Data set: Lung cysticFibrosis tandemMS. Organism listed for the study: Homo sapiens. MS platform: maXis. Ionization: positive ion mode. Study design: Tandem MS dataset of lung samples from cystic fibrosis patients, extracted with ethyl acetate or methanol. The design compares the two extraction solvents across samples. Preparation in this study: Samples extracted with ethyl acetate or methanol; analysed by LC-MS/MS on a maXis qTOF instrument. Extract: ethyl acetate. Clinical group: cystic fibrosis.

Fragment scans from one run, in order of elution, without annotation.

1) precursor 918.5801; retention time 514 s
data <- data.frame(Mz = c(146.984, 184.074, 215.050, 275.036, 281.114, 362.889, 374.306, 465.274, 467.246, 492.252, 494.227, 505.341, 508.468, 551.491, 570.373, 573.477, 577.511, 578.524, 599.495, 603.506, 660.289, 677.960, 723.498, 727.957, 737.586, 739.538, 763.562, 780.066, 782.570, 784.588, 809.528, 841.519, 850.558, 862.529, 915.152, 916.314),
  ab = c(61, 75, 68, 54, 61, 54, 53, 53, 59, 60, 57, 62, 76, 49, 57, 54, 47, 62, 59, 51, 61, 51, 52, 48, 61, 54, 48, 46, 100, 54, 48, 60, 61, 49, 51, 55))

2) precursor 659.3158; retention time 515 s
data <- data.frame(Mz = c(184.068, 193.125, 194.110, 210.101, 220.123, 227.754, 276.156, 291.247, 296.855, 320.889, 339.286, 340.287, 371.248, 395.090, 411.200, 457.965, 495.573, 552.087, 560.279, 583.243, 615.229, 617.773, 621.437, 638.303, 638.344, 639.309, 645.516, 645.638, 655.385, 655.874, 656.364, 656.613, 657.286, 657.346, 657.493, 657.597),
  ab = c(12, 12, 20, 10, 11, 13, 16, 10, 15, 13, 100, 36, 12, 10, 9, 12, 16, 9, 10, 12, 9, 11, 10, 16, 11, 18, 13, 10, 15, 11, 13, 10, 12, 22, 11, 10))

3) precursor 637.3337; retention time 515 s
data <- data.frame(Mz = c(117.070, 119.085, 147.118, 163.021, 189.163, 239.044, 240.051, 251.257, 261.144, 284.117, 295.117, 297.123, 318.268, 337.024, 338.030, 339.289, 344.184, 367.101, 393.085, 394.087, 405.852, 412.104, 435.653, 449.148, 469.123, 519.822, 525.179, 525.343, 526.179, 551.521, 581.239, 582.240, 583.242, 617.432, 621.269, 635.447),
  ab = c(13, 12, 39, 15, 29, 19, 13, 13, 16, 15, 13, 14, 12, 100, 32, 24, 12, 12, 89, 12, 13, 13, 13, 22, 48, 13, 69, 12, 23, 13, 88, 49, 18, 12, 16, 12))

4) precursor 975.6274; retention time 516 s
data <- data.frame(Mz = c(144.937, 146.980, 160.984, 162.068, 201.065, 244.125, 335.131, 337.134, 339.287, 340.291, 341.111, 341.289, 342.271, 351.225, 362.177, 458.825, 478.329, 520.285, 521.202, 540.971, 550.246, 581.239, 583.322, 594.120, 637.310, 653.410, 659.284, 659.777, 660.289, 661.292, 675.244, 678.292, 783.562, 823.038, 872.567, 916.482),
  ab = c(4, 3, 3, 3, 4, 4, 3, 3, 18, 5, 4, 3, 3, 3, 3, 3, 3, 3, 3, 4, 3, 6, 4, 3, 7, 3, 100, 4, 37, 11, 4, 8, 3, 3, 3, 4))

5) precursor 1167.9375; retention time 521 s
data <- data.frame(Mz = c(146.981, 184.072, 331.051, 431.987, 454.189, 504.359, 505.345, 528.335, 573.478, 573.552, 577.524, 578.517, 599.503, 600.504, 601.510, 665.401, 673.390, 711.037, 723.491, 724.496, 725.497, 728.533, 752.019, 756.555, 757.546, 761.578, 770.561, 782.564, 782.727, 783.570, 784.579, 785.572, 822.161, 827.583, 857.565, 1165.270),
  ab = c(14, 7, 4, 5, 4, 5, 7, 4, 4, 4, 8, 10, 19, 7, 5, 4, 4, 4, 46, 17, 7, 6, 5, 8, 7, 7, 4, 100, 4, 53, 17, 12, 4, 6, 4, 4))

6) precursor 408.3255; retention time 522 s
data <- data.frame(Mz = c(124.999, 136.076, 162.948, 163.015, 178.119, 179.125, 184.075, 184.990, 198.030, 206.152, 220.164, 221.175, 239.180, 248.161, 249.166, 250.178, 251.180, 260.890, 266.174, 267.173, 295.195, 295.257, 313.203, 320.266, 326.210, 331.214, 332.214, 334.229, 354.194, 362.296, 386.758, 387.265, 387.771, 396.277, 406.214, 406.289),
  ab = c(16, 9, 8, 10, 13, 9, 10, 9, 9, 12, 10, 93, 8, 12, 11, 100, 25, 8, 24, 11, 35, 9, 33, 8, 8, 44, 11, 9, 12, 12, 9, 9, 8, 9, 10, 17))

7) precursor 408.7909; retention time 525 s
data <- data.frame(Mz = c(155.020, 157.013, 162.941, 163.013, 180.953, 184.071, 214.018, 221.182, 229.098, 236.049, 285.212, 295.194, 296.200, 313.203, 314.207, 315.205, 321.207, 331.216, 336.229, 339.225, 354.193, 358.202, 359.223, 373.914, 385.141, 386.761, 387.260, 387.758, 391.658, 395.764, 396.264, 396.294, 399.780, 400.787, 403.782, 407.189),
  ab = c(18, 20, 19, 42, 17, 29, 16, 15, 19, 17, 16, 57, 54, 100, 48, 18, 18, 63, 15, 15, 36, 16, 16, 18, 28, 19, 39, 38, 15, 56, 33, 20, 21, 23, 18, 24))

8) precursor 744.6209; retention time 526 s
data <- data.frame(Mz = c(109.098, 113.908, 125.000, 125.128, 144.009, 146.982, 166.061, 184.072, 185.081, 239.235, 345.203, 363.007, 363.272, 403.187, 441.223, 480.350, 498.895, 531.302, 551.498, 552.514, 573.481, 576.609, 636.465, 651.764, 669.496, 697.482, 700.471, 728.543, 734.563, 735.573, 736.571, 740.561, 741.463, 741.568, 742.480, 742.569),
  ab = c(3, 3, 9, 4, 3, 3, 4, 100, 8, 4, 4, 3, 5, 3, 4, 4, 3, 3, 3, 4, 4, 3, 4, 3, 4, 3, 3, 3, 27, 6, 6, 4, 5, 3, 6, 11))

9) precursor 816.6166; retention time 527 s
data <- data.frame(Mz = c(109.102, 123.114, 137.096, 142.020, 146.985, 184.072, 198.969, 199.092, 268.024, 287.275, 293.141, 427.232, 467.242, 479.339, 482.244, 521.220, 551.531, 563.297, 577.518, 599.492, 689.979, 713.452, 735.481, 740.442, 756.559, 758.488, 760.498, 776.514, 782.576, 783.551, 787.016, 797.566, 812.599, 813.615, 814.409, 814.568),
  ab = c(11, 11, 10, 10, 8, 100, 10, 10, 13, 8, 13, 9, 10, 11, 8, 9, 9, 9, 9, 8, 9, 16, 8, 9, 16, 10, 12, 10, 13, 15, 10, 8, 11, 13, 8, 10))

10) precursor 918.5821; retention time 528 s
data <- data.frame(Mz = c(146.978, 164.997, 249.051, 258.006, 303.020, 353.051, 365.312, 441.237, 478.331, 479.343, 496.242, 514.240, 551.510, 552.498, 562.288, 573.461, 577.510, 577.556, 599.500, 609.381, 677.970, 698.493, 698.693, 723.493, 723.560, 756.540, 757.576, 761.673, 767.576, 772.539, 782.565, 783.576, 789.998, 795.040, 800.480, 914.003),
  ab = c(80, 53, 41, 58, 50, 59, 45, 44, 42, 47, 58, 44, 100, 39, 40, 41, 72, 59, 60, 43, 48, 49, 41, 53, 54, 52, 42, 60, 51, 42, 50, 64, 41, 50, 42, 39))

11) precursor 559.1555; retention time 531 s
data <- data.frame(Mz = c(130.904, 158.980, 160.973, 172.097, 176.205, 207.031, 223.073, 225.057, 227.038, 232.228, 235.160, 236.131, 249.008, 267.002, 269.004, 274.878, 277.037, 281.054, 282.280, 283.105, 299.086, 300.066, 301.056, 301.210, 302.218, 353.283, 357.075, 373.102, 374.095, 445.736, 466.327, 492.138, 552.391, 556.368, 557.321, 557.443),
  ab = c(8, 6, 7, 7, 6, 7, 8, 6, 6, 6, 6, 6, 6, 6, 5, 7, 6, 10, 13, 6, 7, 6, 9, 100, 15, 6, 7, 15, 6, 6, 7, 6, 6, 7, 6, 6))

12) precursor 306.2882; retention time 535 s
data <- data.frame(Mz = c(113.059, 124.000, 275.038, 284.020, 286.833, 304.268, 304.300),
  ab = c(40, 38, 40, 45, 46, 57, 100))

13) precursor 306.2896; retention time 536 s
data <- data.frame(Mz = c(111.043, 127.939, 135.079, 158.970, 160.970, 170.064, 172.922, 180.868, 235.908, 247.243, 291.220, 302.137, 304.198, 304.265, 304.295),
  ab = c(71, 100, 50, 63, 76, 83, 74, 72, 56, 76, 56, 49, 50, 37, 58))

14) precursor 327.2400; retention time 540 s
data <- data.frame(Mz = c(123.107, 129.130, 137.134, 138.137, 151.138, 163.157, 171.171, 181.165, 181.192, 182.195, 192.962, 196.209, 199.180, 223.243, 247.243, 248.249, 265.253, 266.254, 268.305, 279.143, 282.276, 284.293, 285.300, 287.059, 307.256, 325.166, 325.209, 325.259, 325.320),
  ab = c(47, 45, 53, 42, 28, 37, 31, 33, 40, 31, 37, 32, 32, 33, 43, 45, 46, 100, 38, 49, 29, 50, 37, 33, 40, 33, 37, 29, 20))

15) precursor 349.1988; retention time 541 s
data <- data.frame(Mz = c(151.150, 173.024, 201.068, 239.873, 249.089, 251.835, 329.200, 347.171, 347.258, 347.292),
  ab = c(74, 66, 83, 69, 100, 83, 62, 45, 79, 60))

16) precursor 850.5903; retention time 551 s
data <- data.frame(Mz = c(127.115, 130.984, 146.985, 147.982, 184.071, 240.236, 277.964, 305.971, 362.276, 396.274, 419.349, 464.190, 467.245, 488.855, 551.508, 562.084, 567.256, 577.519, 578.521, 579.849, 599.502, 600.354, 600.500, 603.981, 619.451, 662.372, 723.493, 724.497, 782.565, 783.568, 784.564, 796.618, 801.499, 808.029, 824.536, 846.598),
  ab = c(14, 15, 48, 14, 16, 18, 12, 13, 14, 14, 12, 15, 15, 12, 14, 12, 13, 37, 15, 17, 73, 15, 24, 13, 15, 16, 35, 19, 100, 77, 46, 12, 15, 20, 17, 17))

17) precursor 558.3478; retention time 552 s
data <- data.frame(Mz = c(128.083, 129.072, 153.042, 158.977, 160.972, 161.982, 162.946, 162.966, 177.110, 184.074, 273.087, 274.904, 275.037, 276.045, 277.035, 277.069, 278.039, 279.033, 284.294, 285.296, 287.154, 313.217, 328.193, 333.204, 339.234, 355.241, 359.193, 364.039, 374.091, 400.774, 401.786, 490.229, 547.534, 555.316, 556.359, 556.392),
  ab = c(7, 7, 8, 51, 46, 9, 6, 6, 7, 7, 9, 7, 34, 11, 20, 6, 18, 11, 100, 30, 6, 7, 6, 6, 7, 8, 6, 9, 8, 6, 10, 8, 8, 8, 6, 6))

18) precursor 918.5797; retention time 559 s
data <- data.frame(Mz = c(104.103, 120.910, 146.981, 246.934, 265.169, 265.250, 344.180, 459.218, 479.329, 498.238, 500.252, 504.339, 506.349, 551.499, 564.331, 569.832, 577.515, 579.212, 599.505, 600.499, 601.504, 677.968, 723.497, 744.313, 756.546, 757.542, 766.656, 767.036, 768.585, 782.564, 783.564, 784.577, 789.974, 810.044, 850.554, 916.417),
  ab = c(23, 20, 59, 24, 23, 23, 22, 21, 30, 21, 20, 26, 23, 40, 28, 21, 36, 19, 69, 23, 22, 45, 51, 23, 42, 23, 22, 20, 20, 100, 36, 24, 46, 19, 48, 20))

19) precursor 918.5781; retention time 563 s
data <- data.frame(Mz = c(105.063, 146.981, 163.020, 235.130, 265.253, 284.302, 317.134, 365.194, 437.217, 478.321, 513.249, 522.239, 557.378, 560.317, 564.020, 564.304, 575.488, 577.514, 599.513, 599.589, 601.520, 624.224, 697.478, 702.849, 756.557, 761.592, 782.572, 782.654, 783.590, 784.586, 789.982, 790.985, 850.537, 855.511, 907.281, 915.566),
  ab = c(21, 35, 21, 19, 19, 19, 18, 29, 27, 18, 31, 19, 18, 23, 21, 19, 20, 26, 59, 24, 29, 25, 20, 20, 26, 23, 100, 19, 35, 22, 22, 19, 19, 26, 23, 47))

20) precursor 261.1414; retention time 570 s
data <- data.frame(Mz = c(146.091, 160.981, 182.122, 202.133, 204.095, 208.134, 217.144, 218.101, 219.136, 226.151, 259.075, 259.110, 259.158),
  ab = c(40, 39, 37, 30, 52, 37, 45, 41, 50, 41, 100, 36, 40))

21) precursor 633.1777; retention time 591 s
data <- data.frame(Mz = c(109.140, 135.026, 149.130, 208.034, 220.127, 223.064, 224.073, 225.056, 226.039, 227.046, 229.191, 230.023, 263.048, 266.285, 266.999, 283.050, 287.010, 297.089, 300.063, 301.067, 309.121, 327.981, 358.065, 358.097, 359.434, 372.102, 373.097, 374.100, 444.129, 449.128, 462.139, 473.291, 482.201, 507.487, 524.410, 525.281),
  ab = c(32, 37, 33, 31, 42, 67, 32, 36, 38, 32, 31, 40, 40, 63, 48, 56, 50, 32, 44, 34, 34, 34, 43, 36, 45, 65, 100, 31, 32, 40, 39, 42, 32, 31, 33, 36))

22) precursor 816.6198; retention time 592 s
data <- data.frame(Mz = c(131.095, 146.982, 147.995, 155.146, 179.160, 184.073, 185.074, 204.192, 231.859, 259.152, 297.250, 337.268, 338.275, 360.257, 361.276, 362.280, 405.139, 478.323, 482.372, 483.237, 496.681, 599.511, 633.508, 634.512, 635.535, 637.468, 748.036, 757.518, 758.523, 759.525, 766.210, 771.313, 812.596, 813.479, 813.526, 813.626),
  ab = c(10, 20, 10, 10, 10, 100, 11, 14, 10, 9, 9, 17, 10, 9, 23, 10, 10, 10, 9, 10, 11, 12, 14, 14, 17, 10, 10, 13, 14, 23, 10, 9, 11, 10, 17, 11))

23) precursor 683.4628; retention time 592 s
data <- data.frame(Mz = c(95.070, 283.273, 295.186, 309.128, 321.205, 321.324, 329.247, 339.220, 356.082, 399.771, 400.268, 400.790, 401.300, 408.771, 408.799, 419.223, 453.218, 478.334, 479.331, 492.138, 514.968, 517.304, 529.314, 586.913, 608.208, 680.414, 681.315, 681.413, 681.455),
  ab = c(45, 41, 49, 47, 100, 54, 47, 63, 44, 57, 57, 66, 44, 67, 55, 51, 48, 54, 35, 44, 39, 59, 54, 48, 52, 43, 43, 43, 61))

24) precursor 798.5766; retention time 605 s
data <- data.frame(Mz = c(123.160, 125.002, 146.981, 151.961, 164.831, 166.059, 184.071, 185.072, 265.257, 283.996, 320.967, 339.282, 416.725, 467.248, 468.266, 522.238, 551.507, 577.365, 577.511, 599.498, 601.499, 603.545, 625.526, 723.490, 724.482, 727.952, 750.506, 756.545, 782.568, 783.571, 784.569, 786.598, 795.527, 795.604, 796.526, 796.618),
  ab = c(8, 8, 13, 9, 8, 12, 100, 10, 11, 8, 8, 7, 7, 9, 8, 9, 7, 7, 11, 10, 9, 10, 12, 11, 7, 7, 7, 10, 30, 30, 9, 9, 12, 16, 11, 12))

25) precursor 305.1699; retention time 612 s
data <- data.frame(Mz = c(109.100, 222.103, 257.186, 275.046, 288.744, 303.112, 303.144, 303.179),
  ab = c(100, 67, 98, 72, 68, 91, 68, 83))

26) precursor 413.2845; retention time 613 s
data <- data.frame(Mz = c(114.100, 115.870, 138.840, 171.005, 189.018, 191.877, 214.985, 226.031, 270.940, 271.150, 283.851, 289.735, 301.140, 303.137, 311.939, 313.171, 321.213, 322.263, 339.216, 341.113, 354.341, 368.200, 371.256, 394.205, 404.118, 410.328, 410.905, 410.998, 411.200, 411.234),
  ab = c(21, 20, 17, 21, 13, 22, 23, 27, 26, 18, 29, 23, 100, 20, 26, 20, 16, 17, 43, 19, 23, 17, 19, 25, 26, 13, 21, 17, 18, 21))

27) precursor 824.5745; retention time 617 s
data <- data.frame(Mz = c(121.015, 146.981, 149.127, 184.073, 185.075, 379.114, 445.262, 462.328, 479.353, 551.501, 552.502, 553.516, 573.486, 574.487, 575.499, 577.337, 577.521, 615.516, 638.498, 697.478, 698.476, 734.480, 755.488, 756.551, 757.558, 758.555, 759.575, 760.593, 782.910, 783.549, 784.575, 795.524, 808.606, 821.614, 822.509, 822.641),
  ab = c(18, 81, 17, 97, 12, 13, 14, 12, 12, 46, 19, 20, 34, 18, 13, 15, 12, 14, 12, 34, 28, 12, 12, 100, 46, 12, 11, 13, 12, 11, 12, 13, 21, 16, 17, 25))

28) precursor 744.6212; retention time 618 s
data <- data.frame(Mz = c(98.983, 146.977, 184.074, 185.076, 226.950, 307.085, 308.289, 313.277, 337.266, 339.282, 341.786, 368.112, 404.927, 408.040, 414.280, 420.250, 441.236, 491.243, 535.503, 536.530, 551.507, 570.526, 573.482, 573.533, 574.483, 575.426, 671.471, 697.476, 698.478, 708.578, 729.522, 734.576, 735.569, 741.552, 742.526, 742.632),
  ab = c(6, 13, 100, 12, 8, 8, 7, 9, 7, 6, 6, 8, 7, 6, 7, 7, 10, 6, 8, 7, 6, 6, 7, 8, 9, 6, 6, 5, 7, 10, 7, 12, 11, 12, 11, 5))

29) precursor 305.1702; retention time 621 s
data <- data.frame(Mz = c(156.092, 160.979, 215.950, 218.139, 221.093, 232.086, 275.047, 290.759, 303.119, 303.176),
  ab = c(55, 100, 54, 66, 63, 57, 73, 75, 60, 79))

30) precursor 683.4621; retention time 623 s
data <- data.frame(Mz = c(104.847, 137.136, 161.135, 203.121, 304.143, 308.803, 314.186, 324.191, 391.202, 435.210, 437.234, 452.389, 492.328, 551.831, 557.308, 576.630, 615.344, 628.262, 654.526, 665.489, 678.009, 680.560, 681.193, 681.438, 681.588, 681.951),
  ab = c(71, 70, 84, 59, 71, 62, 77, 74, 97, 55, 64, 64, 74, 72, 54, 71, 74, 59, 52, 55, 78, 70, 58, 100, 75, 97))

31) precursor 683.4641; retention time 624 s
data <- data.frame(Mz = c(136.113, 142.157, 220.132, 221.143, 271.153, 276.159, 303.099, 418.188, 518.879, 522.998, 603.516, 613.338, 617.412, 637.344, 663.421, 680.314, 680.465, 681.051, 681.417, 681.487, 681.612),
  ab = c(100, 70, 67, 63, 75, 63, 74, 91, 72, 65, 65, 68, 84, 77, 67, 63, 65, 68, 96, 79, 63))

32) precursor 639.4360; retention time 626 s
data <- data.frame(Mz = c(129.071, 185.158, 208.145, 275.029, 311.282, 364.356, 389.169, 393.202, 427.231, 509.374, 515.047, 542.230, 547.314, 569.300, 570.344, 636.319, 636.424, 636.481, 637.329, 637.414, 637.469, 637.830),
  ab = c(63, 97, 70, 94, 70, 95, 59, 66, 55, 58, 55, 89, 100, 66, 61, 66, 73, 47, 67, 53, 63, 100))

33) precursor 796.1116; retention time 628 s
data <- data.frame(Mz = c(107.040, 143.170, 146.980, 162.953, 184.073, 185.075, 333.197, 337.262, 577.518, 578.516, 599.501, 600.496, 601.488, 603.533, 625.512, 626.519, 627.522, 650.539, 723.489, 724.487, 725.488, 726.498, 733.510, 735.521, 739.455, 749.503, 750.514, 782.567, 783.567, 784.451, 784.566, 786.595, 788.614, 792.596, 793.594, 794.595),
  ab = c(8, 8, 38, 12, 100, 11, 8, 8, 18, 9, 31, 10, 7, 35, 37, 17, 9, 8, 14, 18, 8, 12, 13, 10, 14, 43, 14, 93, 59, 9, 8, 16, 10, 14, 8, 16))

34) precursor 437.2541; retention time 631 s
data <- data.frame(Mz = c(127.113, 154.968, 164.020, 185.047, 219.039, 243.945, 313.167, 318.265, 320.868, 349.186, 356.183, 394.341, 396.251, 402.297, 418.731, 423.823),
  ab = c(78, 80, 78, 63, 58, 100, 72, 72, 67, 59, 81, 66, 84, 97, 69, 63))

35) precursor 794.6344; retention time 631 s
data <- data.frame(Mz = c(146.982, 166.062, 184.073, 185.077, 226.952, 361.285, 505.346, 573.488, 577.522, 578.522, 588.546, 593.545, 599.502, 600.504, 603.532, 604.543, 625.515, 626.523, 723.495, 724.491, 727.466, 729.560, 731.668, 733.520, 739.474, 749.517, 750.521, 756.530, 756.569, 757.559, 782.567, 783.573, 784.574, 786.602, 787.598, 792.586),
  ab = c(39, 7, 86, 7, 10, 7, 10, 17, 8, 10, 9, 7, 23, 11, 28, 15, 27, 16, 22, 13, 8, 9, 7, 16, 9, 36, 14, 9, 8, 12, 100, 65, 23, 12, 9, 8))

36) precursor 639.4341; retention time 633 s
data <- data.frame(Mz = c(158.986, 192.139, 217.018, 256.175, 261.141, 278.037, 284.272, 341.304, 399.262, 424.793, 467.307, 469.218, 544.619, 563.717, 569.314, 570.308, 573.294, 625.063, 633.072, 635.452, 635.888, 636.290, 636.437, 637.346, 637.388, 637.471),
  ab = c(66, 53, 39, 42, 57, 36, 36, 45, 48, 42, 38, 42, 42, 43, 37, 72, 44, 57, 42, 75, 45, 42, 100, 24, 72, 52))

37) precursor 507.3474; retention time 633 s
data <- data.frame(Mz = c(102.997, 128.866, 156.072, 167.068, 169.046, 171.057, 176.079, 226.950, 227.124, 230.114, 329.167, 399.274, 434.247, 437.225, 463.247, 486.386, 504.323, 504.417, 504.823, 505.218, 505.271, 505.325),
  ab = c(51, 56, 51, 100, 60, 75, 49, 59, 60, 50, 64, 65, 80, 55, 44, 45, 51, 48, 45, 60, 54, 34))

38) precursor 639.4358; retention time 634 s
data <- data.frame(Mz = c(156.072, 264.265, 275.970, 283.262, 354.180, 405.475, 422.213, 458.310, 489.343, 502.398, 513.261, 552.357, 561.800, 568.388, 569.314, 573.379, 573.417, 573.537, 574.557, 621.070, 623.388, 636.639, 637.404, 637.453, 637.634),
  ab = c(88, 84, 64, 75, 55, 59, 57, 58, 52, 81, 61, 57, 62, 74, 64, 61, 67, 59, 58, 67, 58, 70, 100, 52, 43))

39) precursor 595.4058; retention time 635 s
data <- data.frame(Mz = c(127.052, 142.967, 147.083, 153.057, 236.235, 264.269, 264.929, 265.285, 275.039, 301.090, 303.147, 317.254, 331.172, 347.169, 417.712, 445.294, 448.849, 471.258, 495.298, 513.216, 524.295, 525.285, 574.557, 575.555, 577.575, 591.248, 592.569, 592.874, 593.282, 593.371, 593.495, 593.708),
  ab = c(19, 18, 14, 21, 18, 100, 13, 22, 15, 23, 17, 16, 34, 13, 16, 13, 16, 13, 20, 15, 15, 16, 44, 58, 15, 12, 13, 35, 11, 15, 14, 14))

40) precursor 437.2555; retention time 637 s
data <- data.frame(Mz = c(163.019, 165.012, 185.060, 201.940, 227.208, 231.080, 240.107, 255.968, 259.007, 313.163, 331.179, 349.180, 352.188, 360.004, 362.124, 365.274, 366.107, 395.158, 415.179, 434.214, 435.217),
  ab = c(84, 60, 82, 95, 73, 100, 97, 60, 71, 53, 71, 71, 71, 73, 97, 71, 82, 66, 77, 68, 48))
